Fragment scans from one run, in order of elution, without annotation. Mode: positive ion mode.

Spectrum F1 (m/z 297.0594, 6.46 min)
strong (>30%): 279.204 280.994 297.056
medium (5-30%): 261.167
weak (<5%): 179.156 183.199 185.154 209.110 233.248 237.252 239.237 251.174 253.037 265.272

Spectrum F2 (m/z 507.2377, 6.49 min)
strong (>30%): 326.068
medium (5-30%): 325.074 369.298
weak (<5%): 146.982 205.034 324.071 327.072

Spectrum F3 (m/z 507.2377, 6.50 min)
strong (>30%): 326.078 383.259 449.220 489.220 498.778
medium (5-30%): 325.242 327.191 348.123 369.272 414.812 419.265 447.096 448.219 471.351 490.241 499.441
weak (<5%): 387.275 407.333 450.006 461.475 463.228 464.288

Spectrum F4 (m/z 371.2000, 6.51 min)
strong (>30%): 159.036 215.057
medium (5-30%): 83.065 165.029 211.045 315.149 355.074
weak (<5%): 101.029 353.263

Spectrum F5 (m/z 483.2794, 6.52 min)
strong (>30%): 324.071 325.074
medium (5-30%): 203.038 326.068

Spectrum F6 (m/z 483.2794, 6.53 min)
strong (>30%): 324.101 325.061
medium (5-30%): 326.060

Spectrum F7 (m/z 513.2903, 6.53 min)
strong (>30%): 354.081
medium (5-30%): 206.037 233.048 339.058
weak (<5%): 297.060 314.063 355.084

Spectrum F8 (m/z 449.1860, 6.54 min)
strong (>30%): 243.001
medium (5-30%): 129.022 130.991 146.995 209.095 210.085 393.067 417.133 430.462 431.427
weak (<5%): 116.879 164.993 192.078 211.161 229.071 285.202 361.230 402.400 413.228 429.303 432.494 440.431

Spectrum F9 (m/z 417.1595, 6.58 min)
strong (>30%): 279.082 335.131 361.039 417.165
medium (5-30%): 215.062 223.095 228.994 305.068 362.146 399.217
weak (<5%): 147.150 158.996 165.009 189.074 205.036 241.091 271.253 280.158 353.225 357.085 359.258 400.207

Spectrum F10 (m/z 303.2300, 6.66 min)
strong (>30%): 257.244 285.222
medium (5-30%): 179.123 193.134 215.263 243.238 245.245 247.180 267.204 275.309
weak (<5%): 123.101 151.166 163.132 175.183 181.121 201.166 205.156 217.266 229.215 233.274 259.327 261.210

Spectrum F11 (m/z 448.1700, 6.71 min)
strong (>30%): 129.049 131.033 209.146 210.165 336.204 391.191 392.122 429.419 430.528
medium (5-30%): 141.168 191.121 192.191 216.245 259.062 272.328 279.078 280.224 289.291 290.179 335.162 401.381 402.466

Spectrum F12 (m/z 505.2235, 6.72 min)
strong (>30%): 487.397 488.338
medium (5-30%): 445.058
weak (<5%): 405.092 447.233 449.030 461.304 468.797 469.443

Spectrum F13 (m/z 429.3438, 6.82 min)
strong (>30%): 371.234
medium (5-30%): 191.148 318.745 341.124 401.285 411.288
weak (<5%): 163.193 358.983 369.112 373.115 393.212 397.270 410.468 412.162

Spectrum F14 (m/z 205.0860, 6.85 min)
strong (>30%): 137.027 147.047 163.042 205.089
medium (5-30%): 96.995 108.995 119.016 135.011 163.111 165.058
weak (<5%): 123.011 135.118 141.823 149.135 159.047 159.117 161.063 177.091 194.886

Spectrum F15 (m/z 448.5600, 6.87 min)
strong (>30%): 131.043 209.114 210.089 430.519 431.514
medium (5-30%): 129.075 141.125 148.024 191.080 192.062 289.049 290.157 348.701 402.392 429.394
weak (<5%): 132.026 163.125 193.092 308.156 390.248 401.382 439.849

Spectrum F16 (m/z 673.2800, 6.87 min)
strong (>30%): 561.159 617.221 673.284
medium (5-30%): 331.087 387.150 505.096
weak (<5%): 198.993

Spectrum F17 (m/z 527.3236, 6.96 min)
strong (>30%): 191.125 398.112 454.169 510.152
medium (5-30%): 467.265
weak (<5%): 135.061 327.208 453.250 469.356 508.276

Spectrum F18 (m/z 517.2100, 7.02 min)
strong (>30%): 311.008
medium (5-30%): 485.195 499.344 500.446
weak (<5%): 311.673

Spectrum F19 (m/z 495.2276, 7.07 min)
strong (>30%): 323.994 435.246 476.514 477.360
medium (5-30%): 193.123 211.163 251.222 267.153 301.305 325.095 326.052 327.320 385.175 407.347 434.430 436.155 437.183 439.173 449.551 451.251 459.481 478.382

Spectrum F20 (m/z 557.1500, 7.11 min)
strong (>30%): 539.437 540.452
medium (5-30%): 350.985 525.164
weak (<5%): 371.260

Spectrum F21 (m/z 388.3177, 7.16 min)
strong (>30%): 371.266
medium (5-30%): 208.949 247.310 283.175 325.135 328.232 331.227 332.210 346.121 347.364 353.224 357.362 370.377 372.020
weak (<5%): 99.097 304.363 314.022 318.108 327.327 329.191 333.187 356.434

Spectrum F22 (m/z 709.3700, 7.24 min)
strong (>30%): 649.434 651.397 665.700 690.867 691.544 692.534
medium (5-30%): 184.155 407.312 481.144 621.635 624.322 625.193 627.305 633.445 637.424 650.546 653.350 663.416 664.848 666.374 673.421 677.470

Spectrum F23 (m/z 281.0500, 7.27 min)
strong (>30%): 263.130
medium (5-30%): 123.158 155.115 169.057 193.150 206.235 207.173 209.125 221.176 223.121 235.123 245.279 264.317
weak (<5%): 127.078 149.177 150.110 181.129 225.153 239.061 246.231 251.167 266.918

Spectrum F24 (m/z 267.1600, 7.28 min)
strong (>30%): 267.164
medium (5-30%): 169.124 211.121 225.034 249.154
weak (<5%): 95.092 123.149 165.180 171.184 179.102 183.177 185.162 189.005 193.162 197.196 203.215 207.228 209.185 221.183 231.180 235.210 239.225

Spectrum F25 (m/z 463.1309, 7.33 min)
strong (>30%): 163.117 191.090 192.095 281.131 311.142 367.204 403.081 421.095 431.176
medium (5-30%): 164.122 173.037 193.100 197.057 209.123 210.127 229.099 255.077 257.033 337.195 385.219 431.039 445.363

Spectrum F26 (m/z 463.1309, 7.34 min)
strong (>30%): 209.119 210.146 375.178 403.207 431.110 444.525 445.365 446.156
medium (5-30%): 163.149 179.078 191.069 192.049 229.147 285.165 367.205 405.308 407.272 417.356 419.402 421.146 427.416 443.337

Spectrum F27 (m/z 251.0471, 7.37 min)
strong (>30%): 233.154
medium (5-30%): 108.980 123.071 124.976 137.117 141.187 151.093 159.167 165.119 175.218 187.232 191.135 193.235 195.128 205.183 206.937 209.073 215.190 219.218
weak (<5%): 107.106 113.035 234.203

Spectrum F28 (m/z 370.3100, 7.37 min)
strong (>30%): 132.077 370.307
medium (5-30%): 132.102
weak (<5%): 114.066

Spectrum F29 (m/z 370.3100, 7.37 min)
strong (>30%): 132.044 352.285
medium (5-30%): 86.070 324.302
weak (<5%): 90.045 114.099 310.243

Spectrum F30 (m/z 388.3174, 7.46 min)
strong (>30%): 370.235 371.251
medium (5-30%): 298.287 328.408 329.290 330.171 332.198 333.236 343.219 346.171 347.027 353.277
weak (<5%): 99.102 169.150 177.073 196.054 227.032 230.982 282.303 300.880 307.122 342.360

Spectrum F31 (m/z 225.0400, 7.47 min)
strong (>30%): 209.029
medium (5-30%): 166.957 211.008
weak (<5%): 115.931 173.977 217.062

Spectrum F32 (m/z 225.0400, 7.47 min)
strong (>30%): 207.051 208.973
medium (5-30%): 141.161 165.147 179.191 183.013 189.178 197.118 211.031
weak (<5%): 123.154 125.168 136.994 144.914 147.044 166.976 168.183 192.192 209.875

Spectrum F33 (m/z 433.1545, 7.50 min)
strong (>30%): 279.081 320.991 335.166 377.044 433.156
medium (5-30%): 215.132 223.036 244.960 271.165
weak (<5%): 159.132 377.736 415.344

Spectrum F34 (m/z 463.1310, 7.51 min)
strong (>30%): 163.117 164.123 367.203 431.175
medium (5-30%): 110.074 179.047 199.874 206.120 230.057 255.079 281.132 311.140 337.192 375.112 375.169 385.214 450.013 452.687

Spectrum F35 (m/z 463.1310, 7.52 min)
strong (>30%): 179.026 367.245 373.264 375.173 431.269 445.299 446.239
medium (5-30%): 163.086 164.171 229.118 236.131 285.083 311.141 330.068 337.289 403.325 404.958 427.379 430.246 432.809 444.378 455.123

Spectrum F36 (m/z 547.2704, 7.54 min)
strong (>30%): 491.169 529.238 530.319
medium (5-30%): 487.236 489.482 503.414 511.245
weak (<5%): 255.170 319.231 357.267 403.360 417.229 431.284 459.158 462.312 469.430 470.335 473.320 486.231 512.337 538.129 538.993

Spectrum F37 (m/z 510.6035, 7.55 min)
strong (>30%): 163.117 164.123 191.090 192.096 193.102 210.129
medium (5-30%): 133.084 162.111
weak (<5%): 134.091 150.086 191.112 209.123 211.134

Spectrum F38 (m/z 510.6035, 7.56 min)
strong (>30%): 192.084 210.104 464.562 491.576 492.553
medium (5-30%): 163.111 191.064 193.077 209.193 211.085
weak (<5%): 150.063 162.120 164.078 454.087 462.502 490.568 493.274

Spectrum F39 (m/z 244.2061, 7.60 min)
strong (>30%): 226.230 227.214
medium (5-30%): 83.120 123.077 124.036 130.007 161.155 167.180 169.185 185.205 186.131 188.092 202.003 209.259 217.112
weak (<5%): 131.104 138.068 147.063 162.144 189.070 200.156 215.191

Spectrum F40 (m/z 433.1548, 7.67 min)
strong (>30%): 321.006 335.201 377.083 415.322
medium (5-30%): 215.168 223.127 245.015 271.161 275.191 279.101 326.706 373.160 389.351 401.317 416.194 424.294 424.956
weak (<5%): 322.942 345.192 375.154 397.343 414.346

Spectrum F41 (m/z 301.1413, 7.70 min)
strong (>30%): 301.143
weak (<5%): 240.233 255.211 283.206

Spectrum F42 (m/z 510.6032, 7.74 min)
strong (>30%): 163.117 164.123 191.090 192.096 193.102 210.129
medium (5-30%): 133.084 162.111
weak (<5%): 134.091 150.086 190.084 209.123 211.134 255.232

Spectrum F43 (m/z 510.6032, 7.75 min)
strong (>30%): 192.104 210.111 492.585
medium (5-30%): 163.115 191.121 193.103 209.180 211.067 493.418
weak (<5%): 150.096 162.132 164.141 462.652 490.657

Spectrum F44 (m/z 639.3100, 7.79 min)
strong (>30%): 527.187 583.250
medium (5-30%): 393.087 394.091 395.092 526.184 582.248 639.313
weak (<5%): 337.024 338.028 339.029 470.123 471.124 525.179

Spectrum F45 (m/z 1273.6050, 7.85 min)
strong (>30%): 581.245
medium (5-30%): 337.027 393.087 525.180 637.307
weak (<5%): 469.108 625.909 652.017 680.557 814.509 1245.377

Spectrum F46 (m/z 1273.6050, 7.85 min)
strong (>30%): 581.232 637.282
medium (5-30%): 525.172

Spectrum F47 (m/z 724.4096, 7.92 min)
strong (>30%): 637.273 638.429 656.858 668.390 705.603 706.545
medium (5-30%): 177.173 216.933 368.377 469.299 541.364 640.715 650.414 659.544 666.635 670.451 675.552 688.335 689.519 690.440 692.449 707.501

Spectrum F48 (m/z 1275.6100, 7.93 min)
strong (>30%): 582.246 637.275 638.300 639.265
medium (5-30%): 525.133 526.216 581.246 583.297
weak (<5%): 527.245

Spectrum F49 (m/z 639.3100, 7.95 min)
strong (>30%): 527.187 583.250
medium (5-30%): 394.090 395.093 526.184 582.248 639.314
weak (<5%): 337.025 338.027 339.029 393.087 470.122 471.124 525.177

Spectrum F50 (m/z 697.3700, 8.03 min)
strong (>30%): 637.272
medium (5-30%): 625.965 638.332 659.360 688.825
weak (<5%): 573.362 639.338 660.330 679.468 680.426

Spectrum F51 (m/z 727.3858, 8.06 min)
strong (>30%): 369.183 613.270 669.333
medium (5-30%): 557.206
weak (<5%): 181.026 218.945 253.232 264.723 283.110 313.118 478.460 485.399 516.037 525.164 526.158 546.273 614.282 628.707 670.337 727.377

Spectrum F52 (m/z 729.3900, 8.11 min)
strong (>30%): 614.274 670.336 671.340
medium (5-30%): 369.183 370.187 558.215 613.268 615.274 669.331 729.397
weak (<5%): 105.055 120.879 287.952 425.726 525.178 557.207 563.317 573.057 615.125 688.318

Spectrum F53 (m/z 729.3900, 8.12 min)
strong (>30%): 670.418
medium (5-30%): 669.584 671.370

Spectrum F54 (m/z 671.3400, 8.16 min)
strong (>30%): 181.026 369.184 370.187 558.211 559.214 614.274 615.276
medium (5-30%): 182.030 245.094 246.098 283.110 284.113 313.121 314.124 315.126 371.189 557.208 613.269 671.339
weak (<5%): 189.032 227.047 502.148

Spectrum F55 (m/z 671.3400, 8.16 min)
strong (>30%): 614.345 615.189
medium (5-30%): 370.185 558.205 613.445
weak (<5%): 369.158 559.191

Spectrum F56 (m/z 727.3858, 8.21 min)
strong (>30%): 369.183 613.270 669.333
medium (5-30%): 103.080 211.783 296.046 316.295 318.920 352.720 557.205 581.636
weak (<5%): 112.048 165.928 169.814 271.812 362.719 420.125 637.860

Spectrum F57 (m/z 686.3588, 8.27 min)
strong (>30%): 669.417
medium (5-30%): 468.252 668.468
weak (<5%): 569.463 627.322 650.432

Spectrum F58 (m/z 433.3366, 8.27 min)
strong (>30%): 163.117 205.106 206.112 223.139
medium (5-30%): 133.109 162.111 191.112 204.100 372.310 373.316
weak (<5%): 133.084 134.091 136.106 163.095 164.101 173.079 190.106 192.096 414.321 415.329

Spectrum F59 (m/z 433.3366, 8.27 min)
strong (>30%): 223.168 401.293
medium (5-30%): 205.128 206.125 372.318 373.301 400.338 414.346 415.397
weak (<5%): 133.120 163.155

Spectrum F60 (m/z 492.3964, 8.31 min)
strong (>30%): 240.927 295.257 302.288 433.279 460.247 489.248

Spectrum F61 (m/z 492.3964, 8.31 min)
strong (>30%): 433.283 434.394 447.385 473.453 474.563 475.425
medium (5-30%): 123.004 227.233 251.131 309.304 342.741 362.252 384.910 403.360 405.424 429.315 432.292 435.231 448.217 456.965 460.559 464.665

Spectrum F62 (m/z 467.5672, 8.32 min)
strong (>30%): 167.033 449.499
medium (5-30%): 120.052 121.070
weak (<5%): 168.069

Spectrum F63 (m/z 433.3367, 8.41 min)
strong (>30%): 223.114 401.292 415.409
medium (5-30%): 133.171 166.051 205.128 206.072 372.327 373.300 400.295 414.382
weak (<5%): 163.108 167.164 222.244

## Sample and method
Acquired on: LTQ Velos ETD
Run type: pooled QC
Method: lipidomics LC-MS/MS positive mode
Study: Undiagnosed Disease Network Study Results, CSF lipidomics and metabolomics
